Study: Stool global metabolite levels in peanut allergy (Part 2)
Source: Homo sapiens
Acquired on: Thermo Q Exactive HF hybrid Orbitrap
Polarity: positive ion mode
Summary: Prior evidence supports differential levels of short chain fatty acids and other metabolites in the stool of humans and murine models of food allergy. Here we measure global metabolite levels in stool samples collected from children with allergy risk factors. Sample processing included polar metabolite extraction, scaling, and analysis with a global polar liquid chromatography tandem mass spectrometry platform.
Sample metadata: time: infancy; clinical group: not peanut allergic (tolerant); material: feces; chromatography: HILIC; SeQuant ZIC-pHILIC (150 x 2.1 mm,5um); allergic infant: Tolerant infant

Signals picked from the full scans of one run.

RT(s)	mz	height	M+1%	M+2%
271	214.1076	1.6e5	-	-
271	130.0867	1.5e5	-	-
271	204.1231	1.2e5	-	-
271	269.1738	1.1e5	-	-
271	191.1034	1.0e5	-	-
271	169.0976	1.0e5	-	-
273	88.0763	6.2e5	-	-
273	145.0498	1.5e5	-	-
273	191.0453	1.3e5	-	-
273	130.0503	1.3e5	-	-
274	135.1019	5.3e5	-	-
274	182.0818	1.5e5	-	-
274	217.1181	1.4e5	-	-
274	262.1636	1.1e5	-	-
275	98.0606	5.5e5	-	-
275	206.0854	1.1e5	-	-
275	216.1233	1.0e5	-	-
277	247.1084	6.3e5	13	-
277	214.1075	1.8e5	-	-
278	201.1239	1.5e5	-	-
278	240.1351	1.2e5	-	-
278	233.9157	1.2e5	-	-
279	229.1180	1.0e5	-	-
281	247.1087	5.5e5	20	-
281	255.0662	2.0e5	-	-
282	272.1616	1.0e5	-	-
284	200.0922	3.3e5	-	-
284	243.0970	3.2e5	-	-
284	246.1343	1.8e5	-	-
284	238.1074	1.6e5	-	-
284	144.0660	1.3e5	-	-
284	305.1801	1.2e5	-	-
284	282.1823	1.2e5	-	-
284	229.1182	1.0e5	-	-
284	211.1327	9.9e4	-	-
286	513.3009	3.9e5	31	-
286	266.1228	3.6e5	-	-
286	210.1125	1.4e5	-	-
286	236.1232	1.3e5	-	-
286	191.0897	1.3e5	-	-
286	171.1019	1.0e5	-	-
287	210.1132	1.3e5	-	-
287	489.3019	1.2e5	-	-
287	218.1031	1.2e5	-	-
288	97.0402	3.0e5	-	-
288	214.1078	1.9e5	-	-
288	171.0849	1.8e5	-	-
290	149.1176	5.8e5	-	-
290	97.0404	3.1e5	-	-
290	152.1285	2.8e5	-	-
290	130.0868	1.6e5	-	-
290	489.2971	1.4e5	-	-
290	189.0759	1.4e5	-	-
290	282.1896	1.2e5	-	-
290	232.1188	1.1e5	-	-
290	130.0655	1.1e5	-	-
290	269.1759	9.7e4	-	-
291	120.0660	4.9e5	-	-
291	142.0867	4.3e5	-	-
291	236.1845	2.2e5	-	-
291	127.0394	1.9e5	-	-
291	154.1318	1.2e5	-	-
291	426.1973	1.2e5	-	-
291	238.1083	1.2e5	-	-
291	305.1836	1.1e5	46	-
291	185.0922	1.1e5	-	-
292	95.0610	3.4e5	-	-
292	147.1131	2.9e5	-	-
292	511.2864	2.3e5	41	-
292	167.0932	1.4e5	-	-
292	204.1233	1.3e5	-	-
292	514.3001	1.3e5	-	-
292	189.0762	1.1e5	-	-
294	226.1190	2.2e5	-	-
294	246.1691	2.2e5	-	-
294	114.0554	1.9e5	-	-
294	112.0874	1.5e5	-	-
294	188.1286	1.2e5	-	-
294	233.1581	1.0e5	-	-
295	112.0875	1.2e5	-	-
295	254.1030	1.1e5	-	-
296	155.0949	1.5e5	-	-
296	154.0628	1.4e5	-	-
296	487.2816	1.2e5	38	-
296	225.1220	9.9e4	-	-
298	351.0156	4.4e5	-	-
298	170.0927	3.2e5	-	-
298	578.2827	2.7e5	-	-
298	213.0987	1.7e5	-	-
298	385.0716	1.3e5	-	-
298	487.2873	1.2e5	38	-
298	254.1010	1.2e5	-	-
299	157.0976	2.3e5	-	-
299	368.0452	1.8e5	-	-
299	368.0415	1.6e5	-	-
299	144.0660	1.6e5	-	-
300	351.0183	4.4e5	15	-
300	368.2553	4.1e5	-	-
300	166.1442	2.2e5	-	-
300	184.1085	2.1e5	-	-
